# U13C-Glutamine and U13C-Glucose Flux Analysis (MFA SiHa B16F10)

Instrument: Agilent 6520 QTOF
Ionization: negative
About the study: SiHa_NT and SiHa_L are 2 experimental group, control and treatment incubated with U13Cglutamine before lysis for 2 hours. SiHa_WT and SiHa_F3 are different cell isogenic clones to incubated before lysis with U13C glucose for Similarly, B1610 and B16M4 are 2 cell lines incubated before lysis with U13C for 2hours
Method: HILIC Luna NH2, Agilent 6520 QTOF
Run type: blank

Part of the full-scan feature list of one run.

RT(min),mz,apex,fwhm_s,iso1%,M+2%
7.64,270.881,8.1e2,29,-,-
7.66,192.070,1.1e3,74,-,-
7.66,332.266,9.8e2,14,-,-
7.66,335.901,8.6e2,39,-,-
7.68,229.164,1.4e3,15,-,-
7.69,386.817,9.2e2,119,-,-
7.69,393.287,7.6e2,36,-,-
7.71,209.068,1.2e3,99,-,-
7.71,352.855,8.8e2,38,-,-
7.71,409.239,8.4e2,49,-,-
7.74,286.102,1.1e3,41,-,-
7.74,94.981,8.9e2,62,-,-
7.74,354.858,7.8e2,8,-,-
7.76,263.006,1.2e3,13,-,-
7.76,266.150,1.1e3,46,-,-
7.76,212.080,9.7e2,8,-,-
7.76,940.003,9.6e2,30,-,-
7.76,150.934,9.4e2,23,-,-
7.76,225.079,8.4e2,43,-,-
7.76,691.972,8.0e2,34,-,-
7.78,332.271,1.3e3,9,-,-
7.78,176.929,9.4e2,98,-,-
7.79,253.018,1.5e3,57,-,-
7.79,134.972,1.1e3,103,-,-
7.83,442.133,1.2e3,16,-,-
7.83,254.958,1.0e3,22,-,-
7.83,202.054,9.1e2,40,-,-
7.83,635.207,8.3e2,18,-,-
7.83,310.900,7.4e2,37,-,-
7.84,121.029,1.2e3,25,-,-
7.84,186.973,1.2e3,119,-,-
7.84,212.076,9.7e2,10,-,-
7.86,958.973,1.1e3,156,-,-
7.86,418.077,8.4e2,48,-,-
7.86,237.091,7.4e2,11,-,-
7.88,291.105,1.0e3,7,-,-
7.88,329.095,1.0e3,15,-,-
7.88,263.045,8.6e2,9,-,-
7.88,192.905,8.3e2,15,-,-
7.88,466.174,7.8e2,22,-,-
